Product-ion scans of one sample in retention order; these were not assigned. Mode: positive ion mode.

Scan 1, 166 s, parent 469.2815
85.0298 1
85.0661 1
86.0979 2
97.0663 2
99.0456 2
109.0665 1
123.0450 2
123.0823 1
123.1185 2
137.0614 2
140.0683 2
141.1274 3
167.0721 2
181.0502 2
225.1130 2
251.1248 4
267.1618 1
309.1664 3
369.2434 2
451.2693 13
452.2734 5
469.2798 100

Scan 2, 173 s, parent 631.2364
86.0978 2
89.0612 4
95.0508 2
123.0448 1
133.0878 2
137.0616 2
149.0617 2
151.0390 22
152.0438 1
159.0786 1
169.0520 3
177.0545 12
178.0598 1
181.0496 7
184.0760 3
273.1164 2
301.1072 4
319.1217 1
335.0977 1
439.1753 3
499.2008 2
631.2361 100

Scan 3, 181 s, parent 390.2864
86.0970 3
93.0705 3
95.0497 3
95.0862 2
99.0444 5
107.0871 4
109.0651 3
120.0809 3
123.0807 2
125.0963 5
127.0756 3
143.1066 3
149.0233 100
150.0268 5
153.0907 2
163.1140 2
167.0338 11
167.0726 3
233.1660 3
291.1945 3
309.2058 4
327.2162 4

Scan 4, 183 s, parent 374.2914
93.0705 45
95.0507 38
95.0870 53
97.0653 51
99.0445 100
107.0859 72
109.0664 48
109.1014 41
111.0809 38
123.0807 67
125.0964 79
127.0755 48
135.0807 49
143.1068 45
149.0960 46
153.0931 52
155.1068 52
176.1183 46
193.1590 39
211.1361 77
275.2003 97
293.2159 89

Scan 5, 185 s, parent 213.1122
79.0548 21
81.0704 26
83.0498 12
83.0861 15
93.0703 22
95.0861 17
97.1016 52
107.0858 41
109.1015 27
121.1013 32
125.0962 100
126.0995 12
131.0856 12
133.1013 16
135.0804 19
145.0445 14
149.0960 20
153.0911 22
167.1066 33
171.1015 17
195.1017 21
213.1151 61

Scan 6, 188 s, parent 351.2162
81.0705 2
85.0653 2
93.0704 2
95.0495 2
95.0860 2
99.0445 5
107.0857 2
109.0651 4
123.0805 3
125.0961 3
127.0754 2
133.1014 2
135.0804 2
149.0961 2
153.0910 2
165.0930 2
167.1089 2
235.0938 3
251.1253 3
293.1775 2
333.2103 4
351.2202 100

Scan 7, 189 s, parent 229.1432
79.0557 8
81.0715 10
83.0871 25
93.0715 6
95.0871 7
97.1029 69
98.1062 8
107.0873 21
109.1029 13
111.0823 6
113.9655 4
125.0980 100
126.1015 9
135.0825 10
143.1091 9
153.0912 11
171.1043 14
184.1727 22
189.1153 73
190.1186 11
193.1255 4
201.1312 4

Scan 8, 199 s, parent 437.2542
81.0704 3
93.0704 3
95.0870 5
97.0653 4
99.0457 3
107.0871 4
109.0651 4
111.0819 2
123.0443 3
123.0808 4
125.0962 6
139.0752 3
141.0928 2
149.0963 3
153.0909 3
167.0705 3
189.1146 3
245.1423 5
393.2320 3
419.2412 4
421.2631 3
437.2510 100

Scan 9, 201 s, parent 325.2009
85.0654 43
93.0704 64
95.0496 51
95.0860 56
97.0653 41
99.0445 97
107.0494 59
107.0859 70
109.0651 66
111.0808 48
119.0857 46
121.1014 44
123.0806 84
125.0963 72
133.1013 43
135.0804 52
137.0597 51
153.0912 44
183.1018 43
289.1844 48
307.1954 41
325.2053 100

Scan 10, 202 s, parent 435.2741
81.0704 47
93.0703 50
95.0505 42
95.0870 59
99.0445 63
107.0859 45
109.0665 42
111.0807 45
121.0648 39
123.0806 49
125.0598 39
125.0962 83
135.0823 43
153.0912 43
167.0700 100
181.0499 51
245.1420 85
335.1842 50
377.2318 74
417.2280 41
417.2728 62
419.2450 43

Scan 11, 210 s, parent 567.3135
89.0611 30
104.1086 28
107.0506 29
107.0872 27
109.0665 30
123.0445 39
125.0978 31
137.0614 37
140.0682 58
165.0921 35
167.0702 69
181.0497 59
184.0733 100
207.1033 28
251.1254 55
265.1455 29
309.1725 34
335.1892 34
351.1772 55
365.2005 29
451.2378 41
549.3130 36

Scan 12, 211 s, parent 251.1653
81.0713 6
93.0704 9
95.0496 6
95.0861 7
99.0445 6
105.0702 4
107.0860 9
109.0652 8
109.1027 6
111.0807 5
119.0856 5
121.1015 4
123.0807 8
125.0964 6
133.1014 8
135.0822 5
145.1012 5
147.1189 5
151.1119 5
175.1119 6
233.1529 9
251.1617 100

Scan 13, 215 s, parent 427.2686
81.0704 4
83.0497 5
93.0713 5
95.0496 5
95.0861 5
99.0444 7
99.0808 4
107.0858 6
109.0651 7
109.1016 3
123.0442 7
123.0806 5
125.0962 8
127.0755 4
133.1014 4
149.0963 6
151.0389 6
167.1068 4
177.0551 5
247.1331 4
275.1276 5
427.2744 100

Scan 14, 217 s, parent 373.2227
79.0547 16
81.0704 16
83.0861 100
93.0703 25
95.0859 17
97.1016 61
99.0444 14
107.0859 30
109.0651 10
111.0807 54
123.0805 12
125.0962 79
129.0912 28
137.0597 13
139.0753 11
153.0911 11
157.0871 12
167.0702 12
175.0966 37
189.1121 45
245.1377 39
373.2254 58

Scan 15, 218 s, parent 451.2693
99.0431 2
107.0844 1
125.0963 2
137.0598 2
151.0735 2
165.0894 3
225.1095 2
249.1465 2
251.1253 7
279.0746 2
309.1666 4
335.1825 50
336.1859 12
349.1975 4
375.2134 2
377.1931 7
378.1966 2
393.2245 18
394.2282 5
433.2579 6
434.2609 2
451.2677 100

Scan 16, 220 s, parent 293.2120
81.0705 67
93.0703 62
95.0860 67
99.0455 54
99.0819 43
105.0701 51
107.0859 85
109.0651 52
109.1028 51
119.0858 61
121.1014 46
123.0806 51
125.0962 68
127.0756 51
127.1134 90
133.1013 54
147.1189 49
149.0960 53
151.1116 49
153.0930 44
275.2050 100
293.2160 76

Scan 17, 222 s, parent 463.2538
81.0706 65
83.0498 57
85.0654 42
93.0703 58
95.0495 53
95.0861 58
99.0446 82
107.0858 82
109.0652 78
109.1015 38
111.0807 46
119.0861 38
121.1011 44
123.0807 63
125.0963 100
133.1010 61
135.0804 48
137.0602 47
149.0962 51
167.1066 41
249.1087 40
447.2342 46

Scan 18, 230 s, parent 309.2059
81.0705 29
93.0704 33
95.0870 36
99.0445 29
99.0819 36
107.0859 37
109.1015 36
119.0858 27
121.1014 30
123.0806 39
125.0963 52
127.1118 66
133.1029 25
149.0961 30
151.1118 32
167.0702 25
201.1484 100
273.1891 29
275.1907 65
291.1949 70
293.2160 36
309.2095 54

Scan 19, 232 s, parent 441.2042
81.0707 51
83.0499 54
93.0704 68
95.0496 50
95.0871 75
97.0652 55
97.1017 56
99.0456 92
107.0861 62
109.0653 62
109.1014 64
119.0856 44
121.1028 54
123.0807 54
125.0963 100
133.1012 60
135.0808 45
137.0964 45
153.0930 62
167.1064 43
245.0691 66
263.0808 46

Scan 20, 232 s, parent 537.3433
83.0498 3
89.0603 5
93.0708 2
95.0497 3
95.0861 3
107.0860 4
109.0651 3
109.1021 2
121.1022 2
123.0805 3
125.0962 5
133.0862 3
135.0813 2
137.0598 4
140.0693 2
143.1072 3
163.0759 2
163.1127 2
177.0546 3
421.2607 2
519.3336 5
537.3427 100

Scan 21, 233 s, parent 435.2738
81.0705 67
93.0704 69
95.0870 44
99.0445 63
107.0858 55
109.0651 48
109.1016 46
119.0856 46
121.0650 44
123.0807 48
125.0962 87
149.0598 68
149.0981 42
153.0932 49
165.0909 42
167.0704 92
177.0548 59
181.0495 56
209.0802 100
227.1275 54
293.1359 71
377.2302 59

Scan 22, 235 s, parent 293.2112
81.0705 82
93.0704 68
95.0497 47
95.0860 88
99.0445 64
99.0809 61
105.0702 50
107.0859 91
109.1015 52
119.0858 55
121.1015 48
123.0806 63
125.0963 55
127.1119 45
133.1012 65
135.1170 44
137.0962 45
147.1167 48
149.0961 45
151.1118 74
275.2050 100
276.2369 94

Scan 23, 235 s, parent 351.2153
81.0705 7
93.0704 8
95.0496 5
95.0861 9
97.0663 5
99.0456 8
99.0809 5
105.0703 5
107.0860 9
109.0651 5
109.1016 6
111.0807 5
119.0871 5
121.1017 6
123.0806 6
125.0965 8
133.1029 5
135.0804 6
165.0933 6
209.1200 5
333.2108 7
351.2144 100

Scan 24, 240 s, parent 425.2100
81.0705 80
83.0498 55
85.0654 42
93.0714 47
95.0860 85
97.0662 41
99.0455 84
101.0602 46
107.0858 82
109.0651 69
109.1014 52
119.0858 40
123.0808 55
123.1171 100
125.0962 90
140.1435 55
165.0913 42
181.0842 75
211.0940 87
237.1100 78
267.1208 85
380.2795 41

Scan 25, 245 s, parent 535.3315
93.0702 3
95.0496 3
95.0859 3
97.0651 3
99.0444 3
107.0859 4
109.0651 3
121.1016 3
125.0962 7
137.0596 4
153.0909 3
184.0732 5
227.1263 3
251.1254 4
309.1665 6
335.1866 7
379.2097 4
393.2267 4
419.2446 6
477.2876 5
517.3190 4
535.3285 100

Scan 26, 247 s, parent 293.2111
81.0705 48
93.0704 43
95.0496 75
95.0860 55
99.0808 43
107.0859 51
109.1015 36
119.0858 31
121.1013 32
123.0806 30
125.0962 31
133.1012 34
135.1185 28
137.0961 29
147.1187 28
149.0981 33
151.1118 100
159.1190 25
163.1118 30
223.1363 26
275.2048 48
277.2206 43

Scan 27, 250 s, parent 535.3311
81.0705 5
95.0860 4
97.1017 4
107.0859 5
109.0651 5
109.1015 4
123.0806 4
125.0963 8
137.0599 5
149.0963 4
165.0905 5
184.0735 9
189.1138 4
309.1701 6
333.2028 4
335.1825 7
379.2074 4
393.2269 6
419.2418 6
477.2830 10
517.3168 5
535.3287 100

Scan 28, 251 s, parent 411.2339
79.0556 5
81.0704 11
83.0497 6
93.0713 10
95.0860 9
97.1017 7
99.0444 10
107.0859 11
109.0663 8
109.1014 10
119.0858 7
121.1015 6
123.0806 10
125.0977 12
133.1029 10
149.0963 7
151.1117 8
153.0912 6
183.1016 7
195.0994 6
240.1593 7
411.2347 100

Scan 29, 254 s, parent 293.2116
81.0705 29
93.0704 32
95.0496 32
95.0860 39
99.0809 32
105.0703 22
107.0859 40
109.1027 23
119.0872 25
121.1029 25
125.0964 20
133.1012 31
147.1168 29
149.0961 36
151.1118 40
165.1273 28
177.0545 33
275.2003 100
276.2034 25
277.1483 37
277.2205 21
293.2159 61

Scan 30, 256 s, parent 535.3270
86.0970 8
93.0698 2
95.0860 2
104.1075 3
107.0858 4
111.0804 2
123.0801 2
125.0000 4
125.0961 5
184.0733 100
185.0769 3
240.2321 5
241.2357 3
309.1682 2
335.1828 4
393.2258 5
419.2403 12
420.2439 4
477.2815 8
478.2846 2
518.3243 7
535.3268 39

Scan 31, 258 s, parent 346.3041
184.1775 2
240.2321 32
241.2122 3
241.2353 60
242.2381 100
243.2409 16

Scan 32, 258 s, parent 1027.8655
240.2319 100
241.2352 16
343.2952 25
344.2982 5

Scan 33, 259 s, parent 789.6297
79.0554 4
81.0345 2
81.0711 2
83.0502 2
95.0506 4
123.0812 3
126.0526 16
137.0610 2
167.0716 2
184.0756 2
240.2320 100
241.2353 21
262.2137 13
307.2720 18
343.2950 15
344.3028 2
365.2333 4
365.2771 92
366.2798 12
371.1542 4

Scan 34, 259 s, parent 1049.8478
126.0527 16
240.2319 14
241.2350 2
262.2138 17
263.2174 3
299.3055 2
307.2716 19
308.2752 3
365.2772 100
366.2803 19
707.5650 10
708.5673 5

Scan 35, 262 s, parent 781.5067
83.0507 5
85.0290 8
91.0557 4
93.0714 6
95.0871 8
105.0714 4
107.0871 5
109.1027 5
126.0528 15
135.1183 5
141.0184 8
184.0759 6
240.2318 19
262.2139 17
307.2721 20
308.2811 4
365.2343 5
365.2773 100
366.2805 21
372.1600 4
423.3623 6
441.3808 5

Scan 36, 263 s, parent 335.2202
81.0704 9
85.0654 4
93.0703 7
95.0859 8
97.1017 7
99.0445 4
105.0714 4
107.0859 28
109.1029 4
111.0806 5
119.0857 5
121.1028 10
123.0821 5
125.0962 10
133.1030 4
149.0981 6
167.1066 30
176.0732 4
189.1148 6
273.1881 4
317.2090 6
335.2250 100

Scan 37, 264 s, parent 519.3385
81.0706 4
83.0498 3
93.0704 4
95.0496 4
95.0861 4
99.0445 5
107.0860 6
109.0652 4
109.1016 3
121.1014 4
123.0438 3
123.0807 3
125.0961 6
135.0802 3
149.0958 3
163.1119 4
184.0733 6
189.1125 3
403.2074 4
501.3298 3
503.3411 4
519.3353 100

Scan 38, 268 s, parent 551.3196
81.0705 25
95.0504 17
95.0861 26
97.1018 21
99.0446 20
107.0858 29
109.0654 20
109.1028 23
111.0819 16
121.0665 15
123.0422 21
123.0822 17
125.0964 40
133.1031 16
149.0983 16
184.0733 28
189.1148 20
227.1312 22
251.1255 37
309.1722 20
335.1833 39
551.3151 100

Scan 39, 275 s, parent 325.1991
81.0705 34
83.0861 21
85.0289 20
93.0704 42
95.0860 59
99.0810 32
107.0858 43
109.0652 19
109.1016 38
111.0810 27
119.0872 26
121.1028 22
123.0807 20
125.0964 26
133.1012 18
137.0597 18
137.0962 41
149.0980 18
165.0913 17
291.1952 47
307.1959 18
325.1982 100

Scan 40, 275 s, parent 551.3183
81.0706 18
93.0714 20
95.0860 18
97.1027 16
99.0444 20
107.0870 28
109.0651 21
109.1016 19
121.1014 16
123.0437 26
123.0809 19
125.0963 34
153.0912 14
165.0905 17
184.0760 13
189.1148 21
193.1242 15
227.1312 24
251.1294 18
309.1682 21
335.1833 19
551.3148 100

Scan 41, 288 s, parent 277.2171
79.0548 24
81.0705 54
91.0548 37
93.0704 44
95.0860 56
99.0808 18
105.0702 41
107.0859 44
109.1014 33
117.0700 23
119.0857 21
121.1014 39
123.1169 17
133.1012 24
135.1169 38
147.1168 22
149.0233 30
149.1327 24
151.1118 21
163.1116 20
233.1328 37
277.2207 100

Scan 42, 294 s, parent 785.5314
268.2634 100
269.2666 19
371.3265 10
372.3301 3

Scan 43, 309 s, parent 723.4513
75.0447 3
81.0705 3
89.0602 2
93.0705 2
95.0496 2
95.0861 4
97.1017 2
107.0859 4
109.1015 3
119.0858 2
121.1014 2
123.0807 2
125.0962 4
131.0704 3
133.1012 2
149.0818 2
189.1147 2
227.1312 4
270.3153 2
337.2734 4
467.2096 5
723.4506 100

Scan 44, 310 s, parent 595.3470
75.0448 5
81.0705 4
83.0860 3
93.0705 4
95.0861 6
97.1018 3
99.0446 3
105.0715 2
107.0859 4
109.1015 5
119.0859 3
121.1015 3
125.0962 5
131.0704 5
133.1012 3
135.0805 3
147.1170 2
149.0811 2
283.0190 4
313.2735 3
415.2226 4
595.3468 100

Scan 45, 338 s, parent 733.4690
95.0870 1
449.1993 2
733.4709 100

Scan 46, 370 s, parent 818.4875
85.0766 2
110.0716 13
112.0872 4
156.0768 3
721.5068 100
722.5100 47
723.5128 8

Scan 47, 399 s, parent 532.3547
81.0710 4
83.0867 4
85.0775 4
85.1019 23
89.0610 12
97.1026 11
105.0009 100
111.1179 5
123.0122 8
133.0872 6
171.1403 13
222.9671 4
257.1792 11
258.1823 13
273.1906 4
279.0325 12
297.2843 11
298.2876 11
299.2890 4
345.2140 5
435.3725 9
504.4138 5

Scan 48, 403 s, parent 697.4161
85.0773 2
87.0923 3
110.0728 2
112.0873 4
119.0872 3
485.3825 5
486.3854 8
487.3953 2
529.4081 4
530.4202 3
573.4335 29
574.4367 5
601.4963 2
617.3167 3
617.4595 100
618.4634 45
619.4675 5

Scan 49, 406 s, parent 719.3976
75.0453 1
81.0713 1
85.0767 5
87.0452 1
87.0929 1
89.0609 1
95.0869 1
110.0727 1
112.0874 6
114.1039 1
115.0768 1
117.0919 2
133.0872 1
175.1343 1
485.3806 15
486.3906 1
529.4081 14
530.4216 3
599.4493 14
600.4540 6
640.5486 4
719.3985 100

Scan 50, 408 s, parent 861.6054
75.0456 1
81.0713 1
83.0867 1
85.0771 1
87.0451 1
89.0607 1
95.0869 1
109.1032 1
129.0566 1
131.0712 1
227.0239 2
227.2023 1
229.0049 1
339.2935 3
341.3090 2
447.3531 1
469.3666 1
531.4162 1
585.4029 1
750.8410 1
765.5279 1
861.6053 100

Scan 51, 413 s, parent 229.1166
81.0462 6
106.0416 12
110.0729 10
122.0716 7
130.9667 7
134.0729 5
146.0734 6
147.0684 39
147.0807 12
148.0887 9
149.0821 12
161.0823 9
163.1003 6
165.0108 6
165.9651 8
173.0847 6
187.0979 33
188.1083 100
189.1143 12
190.1080 8
202.1118 7
212.0958 5

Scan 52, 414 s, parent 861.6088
75.0450 1
81.0711 1
85.0773 1
89.0607 1
95.0869 1
109.0652 1
117.0923 1
131.0718 1
225.2547 1
227.0249 3
303.9167 1
339.2942 1
341.3094 1
531.4174 1
532.4156 3
538.6918 1
577.3479 1
585.4048 1
613.2887 1
621.5789 1
861.6053 100

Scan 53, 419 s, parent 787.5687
75.0454 2
81.0712 3
83.0869 2
85.0772 1
87.0452 1
95.0861 4
97.0663 1
97.1029 3
99.0818 1
109.1024 1
113.0611 1
129.0564 1
131.0721 3
339.2891 5
341.3043 6
415.3442 1
469.3601 1
471.3714 1
511.3698 1
691.5071 4
735.6262 1
787.5687 100

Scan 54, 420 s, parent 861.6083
75.0455 1
95.0867 1
111.1186 1
117.0921 1
131.0721 1
211.0300 1
229.0052 1
341.3081 2
471.3665 1
531.4197 3
555.5869 1
585.4059 2
718.9115 1
765.5480 1
861.6055 100

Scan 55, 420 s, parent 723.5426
85.0774 6
87.0926 2
89.0608 3
112.0884 5
133.0870 1
262.1890 1
279.9053 1
283.1769 1
314.3691 1
415.3003 1
415.3657 1
424.9973 1
515.4033 6
723.5377 100

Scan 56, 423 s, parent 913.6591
95.0867 1
127.0772 1
131.0721 1
195.9009 1
333.2450 1
629.3908 1
913.6570 100

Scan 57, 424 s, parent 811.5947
85.0770 1
89.0610 2
109.1017 1
112.0880 1
117.0921 1
131.0719 1
133.0864 1
137.0971 1
186.8118 1
219.9086 1
406.1232 1
652.5529 1
811.5916 100

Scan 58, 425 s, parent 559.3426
85.0766 8
87.0930 4
89.0612 4
95.0505 5
125.0978 4
127.0228 4
128.9247 5
149.0979 5
204.9538 6
222.9647 62
223.9671 6
224.9646 4
257.1743 28
258.1783 10
278.9985 5
279.0271 100
280.0300 13
281.0247 5
325.3098 36
326.3133 20
327.3211 4
335.0887 18

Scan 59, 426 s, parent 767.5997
81.0710 1
85.0772 1
89.0607 1
112.0882 1
133.0871 1
229.0028 1
371.2663 1
426.4009 1
559.4294 1
767.5997 100

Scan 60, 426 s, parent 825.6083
81.8934 1
85.0772 3
89.0610 1
94.9525 1
110.0732 1
112.0885 3
147.1182 1
187.9368 1
541.3430 1
552.6115 1
617.4670 1
825.6047 100

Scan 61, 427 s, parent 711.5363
85.0771 1
95.0864 1
101.0614 1
105.0600 1
141.0465 1
225.0078 1
255.2355 1
259.2107 1
261.1223 1
504.7840 1
512.3673 1
711.5365 100

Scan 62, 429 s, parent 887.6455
81.0201 1
91.0589 1
93.9478 1
152.9283 1
290.8750 1
294.0380 1
319.3372 1
603.3846 1
887.6437 100

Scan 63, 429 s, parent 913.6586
87.0455 1
242.9996 1
343.8494 1
429.8726 1
629.3949 3
630.3961 1
659.4441 1
812.5642 1
902.3882 1
913.6577 100

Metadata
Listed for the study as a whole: Homo sapiens, environmental samples
Acquired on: Orbitrap (Q-Exactive)
Preparation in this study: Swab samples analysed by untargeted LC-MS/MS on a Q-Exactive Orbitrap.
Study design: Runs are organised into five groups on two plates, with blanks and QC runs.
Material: swab
MassIVE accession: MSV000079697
